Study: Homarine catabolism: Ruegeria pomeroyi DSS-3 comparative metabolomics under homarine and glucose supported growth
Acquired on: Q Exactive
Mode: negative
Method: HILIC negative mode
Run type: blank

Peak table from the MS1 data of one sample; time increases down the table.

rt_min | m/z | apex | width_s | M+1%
10.61 | 164.0456 | 4.2e4 | 32 | -
10.61 | 119.0603 | 3.4e4 | 9 | -
10.62 | 214.0801 | 1.3e5 | 87 | -
10.62 | 354.8659 | 5.4e4 | 25 | -
10.62 | 252.9303 | 4.7e4 | 7 | -
10.62 | 61.0259 | 4.6e4 | 21 | -
10.62 | 332.8840 | 4.2e4 | 30 | -
10.64 | 204.9126 | 4.7e4 | 72 | -
10.64 | 244.9056 | 3.7e4 | 15 | -
10.64 | 84.0191 | 3.3e4 | 10 | -
10.64 | 227.2011 | 3.2e4 | 5 | -
10.67 | 216.9213 | 7.1e4 | 38 | -
10.67 | 193.0136 | 5.3e4 | 12 | -
10.69 | 116.9273 | 3.0e5 | 109 | -
10.71 | 188.9386 | 6.9e4 | 40 | -
10.71 | 133.0396 | 5.8e4 | 15 | -
10.71 | 61.0267 | 5.4e4 | 9 | -
10.71 | 84.9894 | 4.8e4 | 32 | -
10.71 | 316.8787 | 4.5e4 | 8 | -
10.72 | 168.0494 | 4.2e4 | 9 | -
10.72 | 108.9951 | 4.0e4 | 61 | -
10.74 | 61.0359 | 1.2e5 | 21 | -
10.74 | 72.9918 | 5.7e4 | 18 | -
10.74 | 225.0890 | 4.1e4 | 8 | -
10.79 | 165.0773 | 4.5e4 | 21 | -
10.79 | 128.0090 | 3.6e4 | 56 | -
10.80 | 191.0564 | 3.9e4 | 7 | -
10.82 | 300.9040 | 7.2e4 | 56 | -
10.84 | 61.0166 | 9.4e4 | 6 | -
10.84 | 134.9595 | 4.2e4 | 8 | -
10.85 | 194.9052 | 2.7e5 | 100 | -
10.85 | 71.0125 | 4.6e4 | 6 | -
10.85 | 195.9386 | 4.6e4 | 12 | -
10.85 | 125.8989 | 3.7e4 | 16 | -
10.85 | 129.0294 | 3.4e4 | 11 | -
10.87 | 123.9009 | 8.5e4 | 45 | -
10.87 | 117.9275 | 5.0e4 | 64 | -
10.87 | 87.0187 | 4.9e4 | 74 | -
10.87 | 156.9956 | 4.2e4 | 36 | -
10.87 | 294.8882 | 4.0e4 | 12 | -
10.87 | 294.9036 | 3.5e4 | 9 | -
10.89 | 162.9592 | 1.2e5 | 78 | -
10.89 | 150.0298 | 3.7e4 | 16 | -
10.89 | 212.9372 | 3.5e4 | 9 | -
10.89 | 176.9283 | 3.2e4 | 14 | -
10.90 | 122.0345 | 1.6e5 | 6 | -
10.90 | 107.0239 | 1.4e5 | 7 | -
10.90 | 95.0238 | 1.4e5 | 7 | -
10.90 | 234.9321 | 1.2e5 | 49 | -
10.90 | 149.0458 | 1.2e5 | 6 | -
10.90 | 134.0713 | 1.1e5 | 7 | -
10.90 | 162.0664 | 1.0e5 | 14 | -
10.90 | 96.0554 | 7.7e4 | 33 | -
10.90 | 198.0779 | 7.5e4 | 26 | -
10.90 | 133.0589 | 7.0e4 | 32 | -
10.90 | 93.0081 | 6.8e4 | 11 | -
10.90 | 67.0289 | 6.8e4 | 17 | -
10.90 | 113.0345 | 6.1e4 | 79 | -
10.90 | 94.0285 | 5.7e4 | 11 | -
10.90 | 140.0455 | 5.6e4 | 13 | -
10.90 | 139.0502 | 5.0e4 | 26 | -
10.90 | 184.0621 | 4.8e4 | 26 | -
10.90 | 123.0188 | 4.7e4 | 25 | -
10.90 | 283.6372 | 4.7e4 | 244 | -
10.90 | 135.0665 | 4.3e4 | 14 | -
10.90 | 179.0564 | 3.2e4 | 7 | -
10.92 | 235.1211 | 7.7e4 | 29 | -
10.92 | 288.9089 | 4.0e4 | 15 | -
10.94 | 65.0132 | 3.2e5 | 7 | -
10.94 | 68.0129 | 3.2e5 | 7 | -
10.94 | 136.0505 | 2.5e5 | 6 | -
10.94 | 134.0349 | 2.3e5 | 7 | -
10.94 | 82.0398 | 2.3e5 | 7 | -
10.94 | 163.0617 | 2.2e5 | 6 | -
10.94 | 110.0348 | 1.9e5 | 6 | -
10.94 | 66.0085 | 1.7e5 | 9 | -
10.94 | 131.0352 | 1.5e5 | 6 | -
10.94 | 138.0662 | 1.3e5 | 10 | -
10.94 | 175.0616 | 1.3e5 | 6 | -
10.94 | 177.0773 | 1.1e5 | 6 | -
10.94 | 108.0191 | 1.0e5 | 7 | -
10.94 | 125.0345 | 1.0e5 | 13 | -
10.94 | 189.0773 | 1.0e5 | 5 | -
10.94 | 144.0557 | 9.6e4 | 14 | -
10.94 | 114.0185 | 8.5e4 | 27 | -
10.94 | 152.0456 | 8.3e4 | 8 | -
10.94 | 173.0822 | 8.1e4 | 13 | -
10.94 | 135.0553 | 7.2e4 | 9 | -
10.94 | 172.0620 | 6.9e4 | 35 | -
10.94 | 164.0456 | 6.8e4 | 25 | -
10.94 | 108.0555 | 6.5e4 | 13 | -
10.94 | 69.0081 | 6.5e4 | 13 | -
10.94 | 90.0085 | 6.1e4 | 12 | -
10.94 | 202.0727 | 6.0e4 | 54 | -
10.94 | 160.0507 | 5.9e4 | 37 | -
10.94 | 84.0191 | 5.8e4 | 9 | -
10.94 | 161.0824 | 5.5e4 | 23 | -
10.94 | 322.8859 | 5.0e4 | 48 | -
10.94 | 146.0349 | 4.4e4 | 17 | -
10.94 | 138.0298 | 4.2e4 | 31 | -
10.94 | 127.0502 | 4.0e4 | 25 | -
10.94 | 164.0820 | 3.9e4 | 10 | -
10.95 | 61.0166 | 1.2e5 | 6 | -
10.95 | 191.0931 | 4.7e4 | 11 | -
10.95 | 146.0238 | 3.5e4 | 11 | -
11.00 | 173.0449 | 1.2e5 | 12 | -
11.00 | 72.0078 | 5.1e4 | 101 | -
11.00 | 129.0546 | 4.7e4 | 24 | -
11.02 | 146.0713 | 8.5e4 | 18 | -
11.02 | 142.0499 | 7.3e4 | 9 | -
11.02 | 190.0727 | 4.2e4 | 10 | -
11.02 | 185.0823 | 3.8e4 | 28 | -
11.03 | 117.0909 | 1.0e5 | 16 | -
11.05 | 156.9540 | 5.0e4 | 78 | -
11.05 | 107.0370 | 4.1e4 | 8 | -
11.05 | 332.8838 | 3.5e4 | 18 | -
11.07 | 61.0022 | 1.5e5 | 7 | -
11.07 | 116.0243 | 4.6e4 | 19 | -
11.10 | 140.0455 | 5.3e4 | 10 | -
11.12 | 91.0579 | 3.4e5 | 11 | -
11.12 | 61.0265 | 6.3e4 | 25 | -
11.12 | 108.9950 | 6.1e4 | 34 | -
11.12 | 112.0140 | 5.0e4 | 42 | -
11.12 | 252.9303 | 3.9e4 | 32 | -
11.13 | 77.9683 | 1.2e5 | 145 | -
11.15 | 66.0085 | 9.2e4 | 9 | -
11.15 | 100.0392 | 5.6e4 | 65 | -
11.15 | 210.0780 | 4.7e4 | 20 | -
11.16 | 134.8643 | 4.6e4 | 11 | -
11.18 | 119.0239 | 5.7e4 | 12 | -
11.18 | 68.9945 | 4.5e4 | 11 | -
11.18 | 227.2012 | 4.4e4 | 27 | -
11.18 | 61.0267 | 4.3e4 | 7 | -
11.18 | 135.0665 | 3.7e4 | 6 | -
11.19 | 105.9347 | 4.1e4 | 9 | -
11.19 | 210.9133 | 3.2e4 | 7 | -
11.21 | 136.9356 | 5.5e4 | 101 | -
11.21 | 350.0440 | 4.6e4 | 11 | -
11.21 | 341.1088 | 3.9e4 | 27 | -
11.21 | 139.9744 | 3.4e4 | 6 | -
11.23 | 352.0443 | 1.7e5 | 15 | -
11.23 | 125.8989 | 4.1e4 | 8 | -
11.24 | 373.0228 | 1.3e5 | 15 | -
11.28 | 429.0177 | 5.7e4 | 13 | -
11.29 | 162.0777 | 4.1e4 | 10 | -
11.29 | 138.0186 | 4.0e4 | 11 | -
11.31 | 98.9478 | 2.8e5 | 156 | -
11.31 | 115.0389 | 6.2e4 | 59 | -
11.32 | 216.0883 | 3.6e4 | 7 | -
11.34 | 221.1542 | 5.6e4 | 17 | -
11.36 | 135.0553 | 5.7e4 | 23 | -
11.36 | 71.0125 | 5.1e4 | 18 | -
11.36 | 116.0242 | 4.7e4 | 6 | -
11.36 | 119.0603 | 3.6e4 | 7 | -
11.37 | 61.0151 | 7.5e4 | 47 | -
11.37 | 215.0676 | 4.7e4 | 10 | -
11.37 | 218.9629 | 3.8e4 | 23 | -
11.37 | 175.9536 | 3.4e4 | 6 | -
11.39 | 129.0295 | 3.3e4 | 8 | -
11.41 | 156.9430 | 1.6e5 | 152 | -
11.41 | 235.9532 | 1.2e5 | 134 | -
11.41 | 313.9310 | 1.1e5 | 78 | -
11.41 | 293.8910 | 8.1e4 | 23 | -
11.41 | 239.1398 | 5.2e4 | 110 | -
11.42 | 370.8686 | 1.1e5 | 20 | -
11.42 | 112.0140 | 4.4e4 | 5 | -
11.42 | 185.0823 | 4.2e4 | 13 | -
11.42 | 87.0187 | 3.9e4 | 24 | -
11.42 | 341.1087 | 3.5e4 | 8 | -
11.44 | 312.8990 | 9.0e4 | 19 | -
11.46 | 155.9460 | 2.4e5 | 81 | -
11.46 | 234.9212 | 1.3e5 | 27 | -
11.46 | 66.0085 | 1.1e5 | 17 | -
11.46 | 226.8284 | 5.9e4 | 70 | -
11.47 | 233.9238 | 1.9e5 | 35 | -
11.47 | 78.9656 | 1.2e5 | 139 | -
11.47 | 311.9016 | 1.1e5 | 46 | -
11.47 | 332.8838 | 6.6e4 | 13 | -
11.47 | 134.0713 | 6.0e4 | 31 | -
11.47 | 176.9283 | 3.7e4 | 20 | -
11.47 | 152.0455 | 3.2e4 | 10 | -
11.49 | 195.9388 | 3.4e4 | 12 | -
11.50 | 61.0272 | 4.6e4 | 8 | -
11.50 | 473.2825 | 4.5e4 | 33 | -
11.50 | 133.0590 | 3.5e4 | 8 | -
11.52 | 190.0728 | 5.3e4 | 20 | -
11.52 | 82.0479 | 4.7e4 | 20 | -
11.54 | 194.9392 | 2.8e5 | 109 | -
11.54 | 122.0348 | 1.2e5 | 6 | -
11.54 | 61.0168 | 1.0e5 | 20 | -
11.54 | 134.9720 | 8.0e4 | 37 | -
11.54 | 144.9745 | 6.4e4 | 21 | -
11.54 | 294.8880 | 5.4e4 | 20 | -
11.55 | 336.8984 | 4.1e4 | 10 | -
11.57 | 96.9836 | 1.6e5 | 144 | -
11.57 | 174.9612 | 1.2e5 | 77 | -
11.60 | 181.0134 | 1.2e5 | 15 | -
11.60 | 117.0181 | 1.1e5 | 34 | -
11.62 | 171.1381 | 4.8e4 | 27 | -
11.62 | 228.0694 | 4.7e4 | 6 | -
